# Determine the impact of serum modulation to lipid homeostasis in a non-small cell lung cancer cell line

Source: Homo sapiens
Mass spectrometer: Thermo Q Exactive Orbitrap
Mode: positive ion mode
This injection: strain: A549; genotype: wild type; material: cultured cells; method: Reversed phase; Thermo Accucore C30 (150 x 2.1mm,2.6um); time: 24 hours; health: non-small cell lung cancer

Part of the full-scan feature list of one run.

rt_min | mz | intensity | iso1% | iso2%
26.82 | 684.687 | 1.8e5 | 42 | -
26.82 | 1004.970 | 1.3e5 | - | -
26.82 | 1331.272 | 1.1e5 | 102 | 97
26.83 | 673.588 | 9.4e5 | 56 | 18
26.83 | 975.944 | 3.5e5 | 68 | -
26.83 | 981.964 | 3.2e5 | 56 | -
26.83 | 967.918 | 2.5e5 | 66 | 90
26.83 | 971.931 | 2.3e5 | 74 | -
26.83 | 996.011 | 1.8e5 | - | -
26.83 | 1329.289 | 1.4e5 | - | -
26.83 | 689.562 | 1.4e5 | - | -
26.83 | 986.981 | 1.2e5 | - | -
26.84 | 977.951 | 4.1e5 | 58 | 95
26.84 | 960.895 | 3.8e5 | 53 | 36
26.84 | 963.905 | 2.8e5 | 77 | 91
26.84 | 973.938 | 2.7e5 | 79 | -
26.84 | 1324.188 | 2.4e5 | 96 | 60
26.84 | 991.998 | 1.6e5 | 70 | 95
26.84 | 676.660 | 1.2e5 | - | -
26.86 | 983.971 | 2.4e5 | 62 | 84
26.86 | 987.985 | 1.9e5 | 64 | 93
26.86 | 970.929 | 1.5e5 | - | -
26.87 | 694.649 | 3.4e5 | 58 | 52
26.94 | 961.969 | 1.4e5 | - | -
26.94 | 949.929 | 1.3e5 | - | -
26.94 | 955.950 | 1.3e5 | - | -
26.96 | 720.664 | 1.8e5 | 52 | 54
26.97 | 934.879 | 1.6e5 | 58 | -
26.97 | 963.976 | 1.2e5 | - | -
26.97 | 957.956 | 1.1e5 | 77 | 90
26.99 | 965.982 | 1.2e5 | - | -
27.00 | 951.936 | 1.5e5 | 68 | 98
27.02 | 939.897 | 1.3e5 | - | -
27.06 | 1267.201 | 3.1e5 | 112 | 66
27.08 | 647.573 | 2.9e5 | 42 | -
27.08 | 654.658 | 1.2e5 | - | -
27.11 | 908.864 | 8.1e5 | 65 | -
27.12 | 772.696 | 3.7e5 | 56 | 52
27.31 | 656.633 | 1.3e5 | - | -
27.32 | 682.649 | 1.2e5 | 50 | -
27.55 | 537.165 | 1.1e5 | - | -
27.56 | 1029.992 | 1.1e5 | - | -
27.57 | 1021.964 | 2.2e5 | 60 | -
27.57 | 1036.011 | 1.2e5 | 74 | 106
27.58 | 445.120 | 2.6e5 | - | -
27.58 | 1025.978 | 1.6e5 | 60 | 65
27.59 | 1014.941 | 2.5e5 | 71 | 46
27.59 | 1017.951 | 2.4e5 | 82 | 98
27.59 | 1034.004 | 1.3e5 | - | -
27.61 | 1023.971 | 1.7e5 | 60 | -
27.61 | 1031.999 | 1.2e5 | - | -
27.63 | 988.926 | 3.1e5 | - | -
27.63 | 991.935 | 2.4e5 | - | -
27.63 | 922.879 | 1.6e5 | - | -
27.63 | 696.758 | 1.4e5 | - | -
27.63 | 996.953 | 1.3e5 | - | -
27.65 | 1005.983 | 3.3e5 | 62 | 99
27.65 | 993.942 | 2.6e5 | 66 | 88
27.65 | 1001.969 | 2.3e5 | 81 | -
27.65 | 1024.041 | 1.2e5 | 62 | 83
27.66 | 1003.976 | 2.9e5 | - | -
27.66 | 1014.009 | 1.5e5 | 72 | 99
27.66 | 1018.022 | 1.4e5 | 62 | 96
27.66 | 394.196 | 1.1e5 | - | -
27.67 | 1009.996 | 2.9e5 | 65 | 81
27.67 | 997.956 | 1.9e5 | 77 | 106
27.68 | 379.237 | 6.9e5 | - | -
27.68 | 992.938 | 1.6e5 | - | -
27.69 | 480.157 | 4.3e5 | - | -
27.69 | 989.929 | 2.1e5 | 54 | -
27.69 | 1004.978 | 1.9e5 | - | -
27.69 | 1022.036 | 1.4e5 | - | -
27.70 | 266.159 | 2.7e5 | - | -
27.70 | 384.295 | 2.4e5 | - | -
27.70 | 267.171 | 2.2e5 | - | -
27.70 | 630.621 | 1.4e5 | - | -
27.75 | 298.081 | 1.3e5 | - | -
27.77 | 355.368 | 1.3e5 | - | -
27.79 | 699.674 | 1.3e5 | - | -
27.82 | 696.664 | 4.4e5 | 61 | 66
27.83 | 369.351 | 4.6e5 | 28 | -
27.83 | 498.363 | 3.1e5 | - | -
27.85 | 300.061 | 1.2e5 | - | -
27.89 | 977.960 | 1.7e5 | - | -
27.91 | 969.933 | 1.2e5 | 84 | 105
27.92 | 979.967 | 2.0e5 | 75 | -
27.92 | 965.920 | 1.4e5 | 84 | 86
27.93 | 981.973 | 2.2e5 | 59 | 84
27.93 | 985.986 | 2.0e5 | 52 | 78
27.93 | 975.954 | 1.6e5 | 61 | -
27.93 | 996.020 | 1.5e5 | 51 | -
27.93 | 992.007 | 1.5e5 | 73 | 92
27.93 | 990.001 | 1.3e5 | 72 | -
27.93 | 978.963 | 1.2e5 | - | -
27.93 | 694.688 | 1.2e5 | - | -
27.94 | 962.910 | 1.6e5 | 71 | -
27.96 | 998.027 | 1.4e5 | 54 | -
28.04 | 936.894 | 2.6e5 | 74 | 23
28.12 | 670.649 | 2.9e5 | 50 | -
28.14 | 369.351 | 3.9e5 | 24 | -
28.25 | 950.910 | 1.1e5 | - | -
28.28 | 341.304 | 1.3e5 | - | -
28.33 | 583.566 | 1.1e5 | - | -
28.36 | 358.367 | 1.1e5 | - | -
28.42 | 550.629 | 1.1e5 | - | -
28.48 | 419.315 | 1.1e5 | - | -
28.51 | 554.176 | 7.6e5 | - | -
28.51 | 223.096 | 2.0e5 | - | -
28.51 | 332.119 | 1.8e5 | - | -
28.60 | 724.790 | 1.2e5 | - | -
28.61 | 341.108 | 1.1e6 | - | -
28.61 | 371.101 | 1.1e6 | - | -
28.61 | 355.069 | 6.1e5 | - | -
28.61 | 292.133 | 1.7e5 | - | -
28.61 | 588.316 | 1.1e5 | - | -
28.65 | 299.200 | 2.2e5 | - | -
28.65 | 630.191 | 2.0e5 | - | -
28.65 | 224.063 | 1.5e5 | - | -
28.66 | 268.263 | 1.1e5 | - | -
28.67 | 972.249 | 1.6e5 | - | -
28.69 | 1019.967 | 1.8e5 | 64 | 95
28.70 | 1023.980 | 1.5e5 | 59 | -
28.71 | 1038.026 | 1.4e5 | 68 | 79
28.72 | 1016.957 | 1.8e5 | 66 | 41
28.73 | 1025.987 | 1.3e5 | - | -
28.74 | 1022.977 | 1.3e5 | - | -
28.75 | 541.291 | 1.2e5 | - | -
28.77 | 997.964 | 1.4e5 | - | -
28.79 | 1024.051 | 1.5e5 | 71 | 101
28.80 | 990.941 | 2.0e5 | 68 | 43
28.80 | 993.951 | 1.6e5 | 67 | 90
28.80 | 1001.977 | 1.5e5 | 75 | 102
28.80 | 1020.038 | 1.5e5 | 63 | 106
28.81 | 1010.004 | 2.6e5 | 56 | 91
28.81 | 1014.019 | 1.9e5 | 80 | 95
28.82 | 1005.992 | 2.2e5 | 66 | 104
28.82 | 369.351 | 1.7e5 | - | -
28.82 | 1018.032 | 1.5e5 | - | -
28.82 | 999.971 | 1.4e5 | 77 | -
28.82 | 1028.065 | 1.2e5 | 83 | 75
28.89 | 283.169 | 1.2e5 | - | -
28.91 | 602.589 | 1.8e5 | - | -
28.92 | 964.926 | 2.1e5 | - | -
28.92 | 983.990 | 1.1e5 | 60 | 95
28.92 | 994.023 | 1.1e5 | 67 | 95
28.93 | 547.531 | 1.2e5 | - | -
28.95 | 965.930 | 1.2e5 | - | -
29.02 | 836.841 | 1.1e5 | - | -
29.05 | 546.528 | 2.9e5 | - | -
29.05 | 1036.261 | 1.4e5 | - | -
29.16 | 338.253 | 2.7e5 | - | -
29.22 | 551.521 | 1.1e5 | - | -
29.26 | 253.195 | 1.1e5 | - | -
29.27 | 232.075 | 3.2e5 | - | -
29.28 | 329.210 | 1.4e5 | - | -
29.30 | 612.163 | 1.6e5 | 39 | -
29.36 | 1292.311 | 1.2e5 | - | -
29.44 | 223.063 | 1.0e6 | 5 | -
29.44 | 417.227 | 7.2e5 | - | -
29.44 | 271.169 | 4.7e5 | - | -
29.44 | 397.237 | 1.2e5 | - | -
29.49 | 780.211 | 2.1e5 | - | -
29.49 | 338.217 | 1.6e5 | - | -
29.50 | 604.348 | 1.3e5 | - | -
29.50 | 1314.313 | 1.3e5 | - | -
29.56 | 324.201 | 2.3e5 | - | -
29.56 | 630.331 | 1.7e5 | - | -
29.56 | 269.069 | 1.2e5 | - | -
29.58 | 778.743 | 1.4e5 | 61 | 54
29.62 | 537.535 | 1.3e5 | - | -
29.62 | 1040.042 | 1.2e5 | - | -
29.63 | 518.496 | 1.8e5 | - | -
29.65 | 482.447 | 1.7e5 | - | -
29.67 | 299.061 | 5.3e5 | - | -
29.67 | 1164.286 | 1.1e5 | - | -
29.70 | 357.146 | 1.2e5 | - | -
29.71 | 287.200 | 1.4e5 | - | -
29.72 | 532.439 | 1.3e5 | - | -
29.73 | 630.331 | 1.6e5 | - | -
29.75 | 436.217 | 3.1e5 | 24 | -
29.80 | 310.143 | 1.7e5 | - | -
29.82 | 756.741 | 1.3e5 | 57 | -
29.82 | 1186.288 | 1.2e5 | - | -
29.83 | 752.727 | 2.4e5 | 57 | 62
29.83 | 369.351 | 2.1e5 | 32 | -
29.86 | 269.189 | 1.6e5 | - | -
29.87 | 250.086 | 2.8e5 | - | -
29.88 | 315.195 | 2.0e5 | - | -
29.88 | 844.224 | 2.0e5 | - | -
29.88 | 588.176 | 1.2e5 | - | -
29.90 | 652.187 | 1.7e5 | - | -
29.93 | 567.555 | 1.2e5 | - | -
29.94 | 301.179 | 1.3e5 | - | -
30.03 | 240.232 | 1.1e5 | - | -
30.19 | 343.295 | 1.8e5 | - | -
30.21 | 688.198 | 1.3e5 | - | -
30.22 | 762.217 | 1.3e5 | - | -
30.23 | 716.199 | 2.0e5 | 34 | -
30.23 | 538.145 | 1.4e5 | - | -
30.26 | 1100.274 | 1.3e5 | - | -
